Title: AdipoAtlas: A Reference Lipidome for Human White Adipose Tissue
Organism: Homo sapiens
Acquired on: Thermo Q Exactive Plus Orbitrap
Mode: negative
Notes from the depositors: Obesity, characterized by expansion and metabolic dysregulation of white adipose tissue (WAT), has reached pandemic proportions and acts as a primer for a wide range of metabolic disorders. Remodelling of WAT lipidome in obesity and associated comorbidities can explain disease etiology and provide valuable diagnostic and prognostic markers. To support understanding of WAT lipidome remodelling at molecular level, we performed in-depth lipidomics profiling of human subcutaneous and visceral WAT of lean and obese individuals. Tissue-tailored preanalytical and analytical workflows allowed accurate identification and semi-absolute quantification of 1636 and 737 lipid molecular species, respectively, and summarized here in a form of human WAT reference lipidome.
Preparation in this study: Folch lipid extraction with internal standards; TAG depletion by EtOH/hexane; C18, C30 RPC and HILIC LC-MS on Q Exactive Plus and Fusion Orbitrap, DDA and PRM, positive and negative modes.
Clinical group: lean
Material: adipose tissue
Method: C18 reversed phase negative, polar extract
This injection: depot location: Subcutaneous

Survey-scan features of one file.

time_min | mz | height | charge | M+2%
19.71 | 755.578 | 4.0e4 | - | -
19.71 | 530.867 | 3.7e4 | - | -
19.72 | 582.880 | 1.7e5 | - | -
19.72 | 430.928 | 8.1e4 | 1 | -
19.72 | 333.938 | 4.6e4 | - | -
19.73 | 136.862 | 2.1e5 | - | -
19.73 | 249.964 | 7.4e4 | - | -
19.74 | 322.904 | 1.0e5 | - | -
19.74 | 308.916 | 7.4e4 | - | -
19.74 | 332.922 | 5.6e4 | - | -
19.74 | 376.903 | 4.8e4 | - | -
19.74 | 458.879 | 4.5e4 | - | -
19.75 | 656.885 | 8.4e4 | - | -
19.75 | 232.914 | 6.6e4 | - | -
19.75 | 492.898 | 4.1e4 | - | -
19.75 | 210.884 | 3.8e4 | - | -
19.76 | 520.910 | 3.1e5 | - | -
19.76 | 514.893 | 2.7e5 | - | -
19.76 | 306.919 | 2.3e5 | - | -
19.76 | 754.575 | 8.6e4 | - | -
19.76 | 650.868 | 8.2e4 | - | -
19.76 | 300.902 | 6.5e4 | - | -
19.76 | 640.571 | 6.4e4 | 1 | -
19.76 | 468.896 | 6.4e4 | - | -
19.76 | 385.938 | 5.2e4 | 1 | -
19.76 | 170.944 | 5.0e4 | - | -
19.76 | 453.926 | 4.9e4 | - | -
19.76 | 536.884 | 4.5e4 | - | -
19.76 | 566.903 | 3.7e4 | - | -
19.76 | 136.863 | 7.5e5 | - | -
19.76 | 588.897 | 1.8e5 | - | -
19.76 | 102.902 | 8.3e4 | - | -
19.76 | 1263.829 | 5.9e4 | 1 | -
19.76 | 311.934 | 4.3e4 | - | -
19.76 | 644.851 | 4.2e4 | - | -
19.77 | 100.904 | 1.3e5 | - | -
19.78 | 102.957 | 2.5e5 | - | -
19.78 | 100.905 | 1.9e5 | - | -
19.78 | 164.927 | 1.2e5 | - | -
19.79 | 238.931 | 2.2e5 | - | -
19.79 | 129.976 | 1.7e5 | - | -
19.79 | 442.893 | 1.1e5 | - | -
19.79 | 368.889 | 8.4e4 | - | -
19.79 | 498.915 | 5.8e4 | - | -
19.79 | 504.864 | 4.9e4 | - | -
19.79 | 512.877 | 3.9e4 | - | -
19.79 | 604.871 | 3.8e4 | - | -
19.80 | 374.906 | 1.3e5 | - | -
19.80 | 254.917 | 1.2e5 | - | -
19.80 | 191.946 | 3.8e4 | - | -
19.82 | 572.851 | 3.8e4 | - | -
19.82 | 521.913 | 3.6e4 | - | -
19.82 | 817.643 | 3.5e5 | 1 | -
19.82 | 240.928 | 6.8e4 | - | -
19.82 | 436.877 | 6.2e4 | - | -
19.83 | 730.566 | 1.1e5 | - | -
19.83 | 578.868 | 5.8e4 | - | -
19.85 | 664.589 | 2.4e5 | 1 | -
19.85 | 932.521 | 5.3e4 | 1 | -
19.85 | 845.665 | 5.1e4 | 1 | 46
19.85 | 979.633 | 3.7e4 | - | -
19.86 | 728.559 | 1.0e6 | 1 | -
19.86 | 796.547 | 2.0e5 | - | -
19.86 | 885.630 | 8.8e4 | - | -
19.86 | 779.579 | 7.4e4 | - | -
19.86 | 1016.724 | 5.9e4 | 1 | -
19.86 | 654.559 | 5.4e4 | - | -
19.86 | 819.650 | 4.7e4 | - | -
19.86 | 865.537 | 4.1e4 | - | -
19.86 | 953.617 | 4.0e4 | - | -
19.88 | 797.550 | 9.4e4 | 1 | -
19.88 | 166.924 | 3.9e4 | - | -
19.88 | 886.634 | 3.7e4 | - | -
19.89 | 864.534 | 8.1e4 | - | -
19.90 | 1152.761 | 1.1e5 | 1 | 27
19.90 | 104.954 | 9.6e4 | - | -
19.90 | 239.059 | 4.0e4 | - | -
19.91 | 778.575 | 1.3e5 | - | -
19.91 | 911.646 | 7.3e4 | 1 | -
19.91 | 696.614 | 5.1e4 | 1 | -
19.92 | 702.544 | 5.4e4 | - | -
19.94 | 160.976 | 1.4e5 | - | -
19.95 | 816.612 | 3.5e5 | 1 | 10
19.95 | 843.659 | 3.4e5 | 1 | -
19.95 | 707.594 | 9.0e4 | 1 | -
19.95 | 758.591 | 3.9e4 | 1 | -
19.95 | 952.586 | 3.9e4 | - | -
19.95 | 680.575 | 2.5e5 | 1 | 29
19.95 | 790.596 | 4.4e4 | - | -
19.96 | 884.599 | 6.1e4 | 1 | -
20.06 | 115.021 | 8.2e4 | - | -
20.07 | 638.572 | 7.4e5 | - | -
20.07 | 1061.636 | 1.6e5 | 1 | -
20.08 | 797.650 | 1.4e5 | - | -
20.08 | 916.637 | 4.1e4 | - | -
20.08 | 755.578 | 3.9e4 | - | -
20.09 | 993.649 | 4.3e5 | 1 | -
20.09 | 639.576 | 3.1e5 | 1 | 4
20.09 | 184.007 | 1.8e5 | - | -
20.09 | 847.645 | 1.5e5 | 1 | 31
